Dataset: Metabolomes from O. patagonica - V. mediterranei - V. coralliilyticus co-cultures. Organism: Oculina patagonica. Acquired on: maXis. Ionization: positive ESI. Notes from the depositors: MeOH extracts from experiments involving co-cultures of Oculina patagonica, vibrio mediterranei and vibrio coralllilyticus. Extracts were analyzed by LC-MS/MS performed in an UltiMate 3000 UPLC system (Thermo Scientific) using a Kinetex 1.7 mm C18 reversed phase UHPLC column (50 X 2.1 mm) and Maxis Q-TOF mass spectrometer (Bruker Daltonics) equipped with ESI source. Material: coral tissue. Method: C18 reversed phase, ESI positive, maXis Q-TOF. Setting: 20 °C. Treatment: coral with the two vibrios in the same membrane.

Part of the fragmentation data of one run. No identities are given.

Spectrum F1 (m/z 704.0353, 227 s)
> 50 %: [644.0070]
15–50 %: [428.2450, 143.0854]
4–15 %: [481.8539, 461.1999, 430.2321, 389.2330, 276.1529, 263.1411, 107.0649]

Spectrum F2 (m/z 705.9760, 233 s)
> 50 %: [644.0051]
15–50 %: [595.4612, 533.2874, 395.3020, 339.1754, 287.1675, 216.0956, 130.8522, 125.0327, 116.0690]

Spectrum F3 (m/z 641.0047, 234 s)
> 50 %: [602.0226]
15–50 %: [631.8853, 622.0803, 608.3299, 540.2755, 522.1412, 474.2018, 369.1207, 157.0676, 131.0584]

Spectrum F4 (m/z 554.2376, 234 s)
> 50 %: [277.1792]
15–50 %: [351.2135, 278.1859, 249.1875, 193.1163, 137.0626]
4–15 %: [173.0244, 167.0657, 133.1026, 131.0634]

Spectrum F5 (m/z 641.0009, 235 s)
> 50 %: [641.0038, 602.0284, 302.1547]
15–50 %: [568.2809, 409.1912, 396.1199, 390.1238, 266.0712, 265.0899, 231.0625]

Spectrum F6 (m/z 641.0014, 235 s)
> 50 %: [602.0261]
15–50 %: [641.0007, 470.1422, 414.7137, 302.1183, 301.1588, 291.1010, 265.0829, 201.1214, 143.1139]

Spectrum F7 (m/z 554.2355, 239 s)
> 50 %: [277.1830]
15–50 %: [431.1749, 352.2185, 351.2185, 278.1814, 249.1853, 231.1758, 137.0613]
4–15 %: [524.2640, 364.2094]

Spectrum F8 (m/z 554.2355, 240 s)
> 50 %: [277.1788]
15–50 %: [351.2163, 249.1846, 231.1752, 137.0606]
4–15 %: [364.2073, 352.2193, 278.1864, 137.1333, 111.0444]

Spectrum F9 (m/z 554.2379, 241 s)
> 50 %: [277.1763]
15–50 %: [373.7035, 351.2164, 278.1730, 249.1760, 231.1746, 184.0735, 175.1141, 137.0618, 137.0499]

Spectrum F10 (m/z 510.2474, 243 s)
> 50 %: [277.1805]
15–50 %: [352.2158, 351.2199, 221.1914, 164.1064, 137.0601, 129.1020, 95.0888]
4–15 %: [249.1889, 111.0429]

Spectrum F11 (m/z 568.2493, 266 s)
> 50 %: [277.1841]
15–50 %: [431.1864, 364.2120, 352.2177, 351.2235, 249.1862, 137.0602]
4–15 %: [518.2101, 372.1572, 110.0700]

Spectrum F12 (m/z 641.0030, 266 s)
> 50 %: [602.0175]
15–50 %: [466.9785, 432.2861, 395.4436, 383.1893, 279.0615, 175.0992, 173.1254, 163.1092, 107.0493]

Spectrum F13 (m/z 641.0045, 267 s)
> 50 %: [602.0131, 213.0894, 155.0126]
15–50 %: [622.0206, 603.0420, 545.7715, 483.0253, 404.1939, 249.0623, 229.1188]

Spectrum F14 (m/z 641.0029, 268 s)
> 50 %: [602.0135]
15–50 %: [640.9959, 397.9854, 395.9646, 347.2005, 345.1443, 253.1542, 199.1211, 178.8888, 129.1015]

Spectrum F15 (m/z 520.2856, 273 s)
> 50 %: [202.0654]
15–50 %: [520.2809, 328.2498, 263.8988, 177.1340, 135.0291, 129.0496, 128.0403, 127.0331, 115.0775]

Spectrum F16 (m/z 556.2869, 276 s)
> 50 %: [260.2361]
15–50 %: [554.7699, 520.2753, 261.2456, 243.2211, 213.1007, 207.0857, 135.1192, 133.1002, 131.0881]

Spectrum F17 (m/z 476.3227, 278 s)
> 50 %: [278.2456]
15–50 %: [356.3029, 296.2580, 279.2430, 276.2398, 248.2389, 199.0628, 112.0448, 109.0950]
4–15 %: [109.0644]

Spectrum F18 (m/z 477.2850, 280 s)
> 50 %: [477.2808]
15–50 %: [475.2621, 443.2323, 434.1349, 388.0980, 312.0887, 273.0273, 157.0986, 145.0457, 116.0797]

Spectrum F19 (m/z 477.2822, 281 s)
> 50 %: [477.2790]
15–50 %: [475.2736, 382.1845, 349.0777, 291.0447, 263.0859, 248.9319, 247.1494, 184.0999]
4–15 %: [331.2188]

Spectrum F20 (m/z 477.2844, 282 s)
> 50 %: [477.2796]
4–15 %: [475.2862, 475.2560, 431.2471, 336.2198, 313.1438, 284.8698, 198.1802, 197.0458, 145.1032]

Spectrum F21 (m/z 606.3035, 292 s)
> 50 %: [347.2614]
15–50 %: [502.2530, 421.2933, 404.2851, 403.2765, 348.1744, 339.1840, 249.0548, 184.0749, 99.0867]

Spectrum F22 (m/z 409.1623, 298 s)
> 50 %: [409.1601]
4–15 %: [222.9489, 184.1214, 169.1027, 159.1106, 157.0683, 145.0997, 137.1410, 132.1014, 123.1160]

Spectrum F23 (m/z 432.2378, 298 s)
> 50 %: [105.0694]
15–50 %: [158.0586, 123.0976]
4–15 %: [399.1682, 331.0010, 276.1020, 229.0814, 221.1229, 181.0279, 153.0202]

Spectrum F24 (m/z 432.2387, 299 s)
> 50 %: [105.0686]
15–50 %: [269.1481, 221.0572, 147.0878, 129.0541, 121.0619, 111.0441]
4–15 %: [153.0445, 135.1159, 105.0010]

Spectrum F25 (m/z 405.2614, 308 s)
> 50 %: [405.2564]
15–50 %: [181.1072]
4–15 %: [293.1445, 266.1625, 263.0886, 209.0927, 206.0469, 192.1599, 157.0923, 155.0053]

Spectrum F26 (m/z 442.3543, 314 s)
> 50 %: [295.1944, 262.9922, 247.1361, 245.2242, 187.1403, 147.1162, 144.1173, 107.0818, 103.0410, 95.0910]

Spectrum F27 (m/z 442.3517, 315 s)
> 50 %: [442.3534]
15–50 %: [245.2215, 105.0691]
4–15 %: [405.0633, 253.1105, 251.1505, 246.0593, 159.0869, 144.1072, 130.0553]

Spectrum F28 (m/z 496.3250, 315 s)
> 50 %: [496.3249]
4–15 %: [493.3087, 375.1523, 374.7609, 343.1542, 186.0881, 177.0021, 166.0780, 155.0247, 125.0686]

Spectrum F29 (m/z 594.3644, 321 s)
> 50 %: [346.1873, 306.1566, 104.1087]
15–50 %: [428.2307, 387.2224, 386.2271, 293.1468, 250.1302, 176.0929, 132.1033]

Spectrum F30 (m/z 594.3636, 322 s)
> 50 %: [550.3383, 428.2302, 306.1558, 132.1006, 104.1058]
15–50 %: [594.3654, 386.2151, 346.1898, 307.1579, 250.1310]

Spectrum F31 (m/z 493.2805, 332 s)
> 50 %: [184.0732]
15–50 %: [145.1006, 131.0849, 105.0715, 97.0300]
4–15 %: [175.1513, 173.1360, 149.0948, 117.0736, 95.0834]

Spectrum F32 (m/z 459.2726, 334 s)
> 50 %: [459.2665]
15–50 %: [457.2563, 293.0526, 118.0315]
4–15 %: [456.2458, 315.1590, 205.9830, 197.1305, 191.0683, 187.0286]

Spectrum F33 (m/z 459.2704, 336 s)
> 50 %: [459.2701]
4–15 %: [391.1555, 361.1937, 281.0906, 278.2466, 242.1501, 191.1405, 184.0707, 183.0291, 110.0731]

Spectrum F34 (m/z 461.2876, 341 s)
> 50 %: [461.2862]
15–50 %: [132.1000, 104.1078]
4–15 %: [459.2614, 399.1982, 363.2022, 339.2464, 143.0912, 125.0588, 105.1129]

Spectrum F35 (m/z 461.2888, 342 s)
> 50 %: [461.2946, 104.1058]
15–50 %: [132.1005]
4–15 %: [403.2122, 387.2496, 383.1913, 251.0959, 227.1393, 215.1461, 188.0773]

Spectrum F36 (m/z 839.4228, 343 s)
> 50 %: [839.4327]
≤ 4 %: [815.7830, 779.3599, 659.3547, 500.7683, 461.2827, 419.2750, 395.2666, 240.2453, 112.1222]

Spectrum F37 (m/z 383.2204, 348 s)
> 50 %: [383.2208]
15–50 %: [302.1469, 296.9853]
4–15 %: [352.2233, 328.2299, 328.0957, 285.1231, 195.1124, 107.0890, 95.0876]

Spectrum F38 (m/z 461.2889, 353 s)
> 50 %: [461.2837]
4–15 %: [459.2536, 375.2254, 281.1360, 281.1024, 241.1058, 186.0915, 161.0900, 145.1082, 129.0748]

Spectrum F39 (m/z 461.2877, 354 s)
> 50 %: [461.2909]
4–15 %: [440.3535, 267.0696, 255.0916, 245.0779, 241.1098, 236.1589, 147.0797, 136.9295, 117.0684]

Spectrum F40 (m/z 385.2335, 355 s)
> 50 %: [385.2348]
15–50 %: [122.1115]
4–15 %: [383.2805, 323.2674, 228.0690, 202.1045, 147.0297, 131.0006, 115.0697, 109.1005]

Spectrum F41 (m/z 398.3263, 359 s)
> 50 %: [398.3253]
15–50 %: [339.2514, 269.1771, 238.1994, 121.0972]
4–15 %: [237.2212, 221.1604, 147.1157, 145.1053, 97.0603]

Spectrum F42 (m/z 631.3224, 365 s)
> 50 %: [155.0107]
15–50 %: [507.2129, 389.3085, 315.2682, 203.1788, 185.1348, 184.0722, 147.1158, 121.1007, 98.9838]

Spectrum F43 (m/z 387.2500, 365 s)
> 50 %: [387.2539]
15–50 %: [385.2330, 210.9797, 208.0179, 159.1190, 133.0644]
4–15 %: [329.2241, 274.0317, 241.0523, 149.1370]

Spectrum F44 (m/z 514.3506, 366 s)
> 50 %: [310.3138, 216.0622]
15–50 %: [198.0537, 155.0108]
4–15 %: [421.2738, 312.3232, 311.3133, 217.0655, 181.0277, 173.0214]

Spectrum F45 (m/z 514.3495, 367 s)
> 50 %: [310.3104, 216.0640, 198.0549]
15–50 %: [311.3122, 173.0191, 155.0097]
4–15 %: [421.2712, 328.3261, 267.2618, 98.9858]

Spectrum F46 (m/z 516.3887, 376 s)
> 50 %: [516.3840]
15–50 %: [104.1075]
4–15 %: [310.3099, 178.1053, 132.1038, 105.1130]
≤ 4 %: [311.3183, 252.1399, 216.0612, 198.0548]

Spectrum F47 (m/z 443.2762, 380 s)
> 50 %: [443.2780]
4–15 %: [441.2621, 278.2110, 256.2592, 240.0997, 206.0490, 184.0732, 171.0052, 148.0300, 121.0962]

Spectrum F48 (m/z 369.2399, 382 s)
> 50 %: [369.2379]
15–50 %: [329.2411, 221.1441, 193.1180, 187.1600, 159.1214, 146.1005, 121.1050, 117.0662, 107.0891]

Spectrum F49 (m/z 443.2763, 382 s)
> 50 %: [443.2751]
4–15 %: [441.2501, 367.1975, 253.1416, 189.1613, 184.0737, 182.1184, 145.1043, 124.0724, 119.0217]

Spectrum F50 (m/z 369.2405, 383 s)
> 50 %: [369.2460, 351.2258, 317.2550, 315.1619, 213.1640, 209.0524, 164.0413, 161.1328]
15–50 %: [159.1123, 143.1521]

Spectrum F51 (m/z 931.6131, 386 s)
> 50 %: [339.2893]
15–50 %: [496.3690, 481.3093, 480.3116, 462.2963, 452.3117, 340.2920, 308.2923, 280.2969]
4–15 %: [453.3130]

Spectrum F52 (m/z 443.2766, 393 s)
> 50 %: [443.2796]
15–50 %: [383.1961, 369.2052, 182.1062, 181.1174, 175.1479, 174.0957, 159.1146, 136.9302, 128.0501]

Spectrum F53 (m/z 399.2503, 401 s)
> 50 %: [399.2525]
4–15 %: [397.2393, 300.1802, 283.2585, 273.1883, 271.1251, 257.0705, 245.9975, 109.1019, 95.0870]

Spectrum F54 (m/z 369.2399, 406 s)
> 50 %: [369.2356]
15–50 %: [182.1216]
4–15 %: [331.1198, 298.9858, 296.1518, 245.1132, 235.1814, 185.1348, 107.0890, 100.9675]

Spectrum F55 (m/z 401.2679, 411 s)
> 50 %: [401.2721]
4–15 %: [399.3059, 311.1863, 153.0571, 151.1180, 115.9593]
≤ 4 %: [399.2522, 213.0213, 148.1129, 121.0684]

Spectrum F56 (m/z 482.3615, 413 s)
> 50 %: [184.0772]
15–50 %: [125.0020, 104.1091]
4–15 %: [311.1945, 309.3345, 308.3319, 256.2747, 175.0774, 169.0284, 136.0625]

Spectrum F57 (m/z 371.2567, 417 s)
> 50 %: [371.2576]
4–15 %: [369.2351, 352.3192, 188.1134, 179.1351, 146.0999, 131.0861]
≤ 4 %: [365.9688, 328.1931, 257.1002]

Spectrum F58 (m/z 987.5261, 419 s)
> 50 %: [987.5336, 942.4832, 941.4919]
15–50 %: [970.5730, 900.4609, 859.4467, 680.3152, 679.3233, 347.0916, 135.0076]

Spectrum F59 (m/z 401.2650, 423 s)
> 50 %: [401.2661, 399.3083, 399.2519]
15–50 %: [342.1850, 203.1489, 187.1080, 184.0796, 146.1037, 129.0729, 95.0835]

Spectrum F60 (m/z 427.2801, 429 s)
> 50 %: [427.2773]
15–50 %: [200.1134, 184.0692, 177.0904]
4–15 %: [239.1639, 229.1586, 224.1567, 185.9697, 173.9873, 121.1070]

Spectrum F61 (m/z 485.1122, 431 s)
> 50 %: [485.1123]
15–50 %: [184.0732]
4–15 %: [483.3530, 301.0572, 227.0394, 225.0414, 224.0618, 209.0305, 104.1075]
≤ 4 %: [302.0619]

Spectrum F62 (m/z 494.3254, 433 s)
> 50 %: [369.2372]
15–50 %: [370.2439, 363.1776, 251.0408, 184.0763]
4–15 %: [435.2151, 307.1142, 167.0224, 155.0122, 132.1021]

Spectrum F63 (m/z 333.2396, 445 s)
> 50 %: [333.2376]
4–15 %: [191.1429, 179.1765, 159.1203, 155.0726, 123.0799, 109.1055, 108.0536, 105.0712, 95.0877]

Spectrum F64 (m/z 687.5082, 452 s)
> 50 %: [562.4790, 394.3394, 256.2577, 184.0806, 95.0533]
15–50 %: [563.4802, 545.4880, 376.3337, 332.3031, 288.2287]

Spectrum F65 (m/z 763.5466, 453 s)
> 50 %: [403.2827, 383.2551]
15–50 %: [404.2832, 385.2729, 384.2659, 184.0737]
4–15 %: [405.2933, 386.2719, 119.0829, 107.0847]

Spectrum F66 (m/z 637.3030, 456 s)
> 50 %: [581.2664, 393.0947, 337.0239]
15–50 %: [637.2963, 582.2761, 525.1976, 525.1680, 469.1331, 393.0570, 147.1199]

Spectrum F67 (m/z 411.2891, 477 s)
> 50 %: [411.2911]
15–50 %: [253.1867, 226.1635, 161.0889]
4–15 %: [301.2498, 269.0389, 214.1720, 211.1506, 205.1850, 133.0991]

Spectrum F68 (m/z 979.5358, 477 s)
> 50 %: [677.3203, 525.3729]
15–50 %: [678.3233, 575.3105, 559.3777, 481.3390, 481.2745, 375.2017, 245.1245, 211.1008]

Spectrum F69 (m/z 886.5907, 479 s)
> 50 %: [526.4677, 366.3028, 257.2256, 252.2316]
15–50 %: [544.4784, 528.4789, 348.2920, 275.2394, 274.2536, 253.2357]

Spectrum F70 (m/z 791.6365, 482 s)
> 50 %: [184.0747]
15–50 %: [789.5202, 408.3215, 407.3172]
4–15 %: [482.3880, 431.3094, 403.3122, 323.1831, 266.2434, 185.0791]

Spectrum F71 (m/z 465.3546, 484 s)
> 50 %: [465.3508]
15–50 %: [462.3769, 294.3150, 266.9995]
4–15 %: [447.3567, 421.2684, 293.1357, 238.1819, 155.0706, 129.0684]

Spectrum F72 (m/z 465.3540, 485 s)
> 50 %: [465.3520]
15–50 %: [294.3129]
4–15 %: [450.3504, 421.3366, 393.3025, 337.2713, 313.3553, 295.3102, 149.0186, 97.1033]

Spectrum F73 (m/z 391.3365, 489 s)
> 50 %: [157.1090]
15–50 %: [391.3396, 237.1756, 183.1020, 159.1265, 159.1025, 107.0856]
4–15 %: [197.1389, 149.1248, 131.0953]

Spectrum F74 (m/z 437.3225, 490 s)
> 50 %: [437.3207, 112.9996]
15–50 %: [170.0305, 169.0232]
4–15 %: [340.3211, 284.2955, 194.9451, 178.1671, 143.0904, 105.0659]

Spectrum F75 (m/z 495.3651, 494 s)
> 50 %: [456.2422, 272.1223, 197.0812, 116.1077]
15–50 %: [350.1919, 333.2065, 320.1118, 184.1412, 167.0905, 147.0792]

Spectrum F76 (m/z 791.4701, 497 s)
> 50 %: [791.4635]
15–50 %: [517.2726, 515.2662, 184.0739]
4–15 %: [789.5243, 516.2654, 445.3067, 368.3224, 367.3199, 104.1077]

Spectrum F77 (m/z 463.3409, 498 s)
> 50 %: [463.3365]
15–50 %: [294.3144]
4–15 %: [444.3791, 421.3110, 208.0089, 201.1209, 166.0551, 149.0459, 142.0767, 140.0669]

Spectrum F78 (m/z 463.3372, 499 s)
> 50 %: [294.3107, 225.0436]
15–50 %: [461.3308, 446.3417, 299.0660, 272.0097, 225.0179, 223.0722, 219.1620, 147.1177]

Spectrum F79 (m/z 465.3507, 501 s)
> 50 %: [465.3560]
4–15 %: [463.3441, 419.9856, 392.3505, 295.3098, 222.0403, 137.0984, 107.0496, 98.9921, 95.0872]

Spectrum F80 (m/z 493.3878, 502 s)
> 50 %: [493.3821]
4–15 %: [467.6815, 408.7920, 251.1690, 221.9148, 166.0596, 157.1458, 133.0655, 113.0026, 109.1000]

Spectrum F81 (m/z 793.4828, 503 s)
> 50 %: [793.4886]
15–50 %: [517.2829, 184.0739]
4–15 %: [518.2851]
≤ 4 %: [791.5578, 790.5284, 519.2745, 495.2892, 333.2437, 196.0871]

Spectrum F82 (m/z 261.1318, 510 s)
> 50 %: [261.1317]
15–50 %: [161.1064]
4–15 %: [201.1032, 184.0941, 156.0852, 150.1026]

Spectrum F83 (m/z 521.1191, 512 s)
> 50 %: [225.0428, 223.0636]
15–50 %: [344.9771, 299.0624, 281.0504, 226.0443, 207.0354]
4–15 %: [301.0581, 300.0616, 282.0522]

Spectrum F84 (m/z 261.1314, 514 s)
> 50 %: [261.1329]
4–15 %: [220.1673, 210.8811, 161.0919, 161.0524, 136.0699]

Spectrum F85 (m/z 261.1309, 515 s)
> 50 %: [261.1338]
4–15 %: [213.2354, 107.0608]

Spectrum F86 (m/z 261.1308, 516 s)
> 50 %: [261.1275]
15–50 %: [230.1057]
4–15 %: [259.1777, 203.8966, 190.0914, 184.1025, 183.0905, 122.0861, 121.0765, 108.0795]

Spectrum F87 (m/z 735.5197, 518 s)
> 50 %: [735.5186]
4–15 %: [733.5123, 674.5519, 673.5242, 608.4572, 371.2603, 339.2882, 184.0722, 177.1315, 133.1024]

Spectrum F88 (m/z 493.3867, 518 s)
> 50 %: [493.3866]
4–15 %: [455.3554, 381.2201, 363.1765, 333.2141, 292.2359, 261.1071, 161.1184, 123.0419, 107.0856]

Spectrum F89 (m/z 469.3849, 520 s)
> 50 %: [469.3867]
15–50 %: [295.3122, 294.3160]
4–15 %: [313.2911, 293.0895, 255.1451, 254.2970, 145.1006, 139.0262, 125.0617]

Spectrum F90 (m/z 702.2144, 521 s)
> 50 %: [355.0711, 223.0641]
15–50 %: [429.0879, 371.1010, 359.0309, 357.0690, 356.0705, 341.0177, 299.0618, 285.0104]

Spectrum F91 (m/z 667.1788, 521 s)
> 50 %: [359.0329, 341.0204, 225.0441]
15–50 %: [429.0918, 360.0327, 355.0721, 342.0237, 299.0621, 239.0966, 167.0586]

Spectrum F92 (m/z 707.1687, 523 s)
> 50 %: [707.1689]
4–15 %: [361.0346, 358.0773, 357.0692, 355.0703, 301.0612, 299.0613, 268.9958, 225.0620, 223.0613]

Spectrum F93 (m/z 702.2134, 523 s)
> 50 %: [359.0299, 356.0698, 355.0690]
15–50 %: [699.5144, 341.0176, 299.0648, 285.0121, 281.0533, 225.0432, 223.0641]

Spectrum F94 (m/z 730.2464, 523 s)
> 50 %: [727.9658]
15–50 %: [727.4728, 627.4586, 491.2141, 349.2741, 307.1974, 275.2578, 267.1547, 264.0322, 186.8849]

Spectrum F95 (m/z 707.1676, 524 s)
> 50 %: [707.1678]
15–50 %: [387.2569, 373.1031]
4–15 %: [703.4762, 481.3447, 431.0799, 318.1731, 198.0797, 150.0192, 133.0658]

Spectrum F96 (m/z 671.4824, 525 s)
> 50 %: [671.4780, 669.4641]
15–50 %: [668.5208, 623.4413, 391.2218, 339.2931, 318.1861, 246.2333, 177.0912, 126.0240]

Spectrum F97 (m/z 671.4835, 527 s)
> 50 %: [671.4871]
4–15 %: [669.4675, 585.4103, 489.3527, 393.2909, 179.1856, 171.1502, 169.0700, 126.0251, 123.0822]

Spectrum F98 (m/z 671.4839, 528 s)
> 50 %: [671.4862]
15–50 %: [669.4679]
4–15 %: [669.9174, 503.3618, 388.2710, 351.2230, 267.1331, 249.1577, 197.1355, 120.0919]

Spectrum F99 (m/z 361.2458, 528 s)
> 50 %: [307.2205, 304.1398, 187.1513, 151.1099, 147.1131, 121.1001, 104.9673]
15–50 %: [359.2429, 344.9328, 271.1006]

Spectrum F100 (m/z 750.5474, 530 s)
> 50 %: [750.5469]
4–15 %: [748.4949, 184.0733, 168.0773, 95.0530]
≤ 4 %: [531.4444, 307.2626, 306.2365, 289.0845, 125.0034]
